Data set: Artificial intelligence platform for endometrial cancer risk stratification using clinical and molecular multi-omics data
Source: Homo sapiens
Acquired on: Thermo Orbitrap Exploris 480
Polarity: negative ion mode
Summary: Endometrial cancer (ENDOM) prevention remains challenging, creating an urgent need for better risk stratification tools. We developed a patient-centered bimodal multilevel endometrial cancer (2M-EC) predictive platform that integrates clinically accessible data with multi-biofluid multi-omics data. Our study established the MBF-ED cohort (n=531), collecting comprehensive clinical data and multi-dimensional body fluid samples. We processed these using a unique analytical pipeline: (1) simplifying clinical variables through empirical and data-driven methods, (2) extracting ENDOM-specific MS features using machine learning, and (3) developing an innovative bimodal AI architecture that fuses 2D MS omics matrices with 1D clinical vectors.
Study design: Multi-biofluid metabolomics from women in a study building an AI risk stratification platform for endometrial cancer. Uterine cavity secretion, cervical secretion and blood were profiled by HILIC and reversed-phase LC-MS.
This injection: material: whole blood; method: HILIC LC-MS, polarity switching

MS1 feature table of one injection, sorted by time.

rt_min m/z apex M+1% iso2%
3.50 425.364 1.4e6 - -
3.50 604.235 1.2e6 - -
3.50 379.249 1.2e6 - -
3.50 508.378 1.2e6 - -
3.50 243.062 1.1e6 - -
3.50 506.361 1.1e6 - -
3.50 307.191 1.1e6 - -
3.50 174.041 1.1e6 - -
3.50 341.170 1.0e6 - -
3.50 361.238 1.0e6 - -
3.50 463.305 1.0e6 - -
3.50 606.232 9.9e5 - -
3.50 393.301 9.3e5 - -
3.50 92.025 9.3e5 - -
3.50 597.236 8.6e5 - -
3.50 417.338 8.4e5 - -
3.50 122.976 8.4e5 - -
3.50 445.280 8.3e5 - -
3.50 72.993 8.2e5 - -
3.50 210.062 8.1e5 - -
3.50 145.051 8.0e5 - -
3.50 173.082 7.7e5 - -
3.50 283.256 7.4e5 - -
3.50 169.062 7.4e5 - -
3.50 255.114 7.3e5 - -
3.50 265.145 6.6e5 - -
3.50 109.041 6.5e5 - -
3.50 125.036 5.8e5 - -
3.50 263.140 5.7e5 - -
3.51 483.369 7.5e6 30 -
3.51 602.302 7.0e6 26 26
3.51 453.322 5.9e6 37 -
3.51 467.374 5.6e6 33 -
3.51 591.463 4.4e6 41 -
3.51 446.291 4.0e6 - -
3.51 575.468 3.6e6 41 -
3.51 473.312 3.0e6 - -
3.51 439.343 2.7e6 39 -
3.51 124.007 2.5e6 - -
3.51 521.421 2.3e6 - -
3.51 74.025 2.1e6 - -
3.51 477.322 2.0e6 44 -
3.51 525.380 2.0e6 - -
3.51 495.331 1.8e6 - -
3.51 534.357 1.8e6 - -
3.51 457.353 1.7e6 - -
3.51 527.297 1.6e6 - -
3.51 497.348 1.6e6 32 -
3.51 451.307 1.5e6 - -
3.51 261.128 1.5e6 - -
3.51 115.004 1.5e6 - -
3.51 121.030 1.5e6 - -
3.51 577.483 1.4e6 - -
3.51 240.028 1.4e6 - -
3.51 141.980 1.4e6 - -
3.51 527.395 1.4e6 - -
3.51 137.892 1.4e6 - -
3.51 555.426 1.2e6 - -
3.51 659.513 1.2e6 - -
3.51 461.311 1.1e6 - -
3.51 244.041 1.1e6 - -
3.51 590.258 1.1e6 - -
3.51 611.489 9.7e5 - -
3.51 583.458 8.3e5 - -
3.51 417.301 8.3e5 - -
3.51 581.442 8.0e5 - -
3.51 88.004 7.8e5 - -
3.51 353.233 6.9e5 - -
3.51 357.207 6.0e5 - -
3.52 445.333 5.9e6 29 -
3.52 507.368 5.9e6 28 -
3.52 595.494 5.3e6 38 -
3.52 116.929 5.0e6 - -
3.52 465.359 4.3e6 30 -
3.52 573.452 4.2e6 44 -
3.52 551.395 4.0e6 31 -
3.52 492.346 4.0e6 - -
3.52 273.008 3.9e6 - -
3.52 635.380 3.7e6 42 -
3.52 447.349 3.6e6 35 -
3.52 188.093 3.6e6 - -
3.52 331.176 3.3e6 - -
3.52 519.406 3.3e6 45 -
3.52 553.410 3.1e6 36 -
3.52 447.295 2.9e6 - -
3.52 128.035 2.8e6 - -
3.52 459.296 2.7e6 - -
3.52 391.286 2.7e6 - -
3.52 491.374 2.7e6 37 -
3.52 365.270 2.5e6 27 -
3.52 449.364 2.3e6 32 -
3.52 464.346 2.0e6 - -
3.52 242.080 2.0e6 - -
3.52 473.364 1.9e6 35 -
3.52 549.379 1.8e6 42 -
3.52 158.939 1.8e6 - -
3.52 559.473 1.6e6 - -
3.52 544.317 1.6e6 - -
3.52 561.416 1.4e6 - -
3.52 542.338 1.4e6 - -
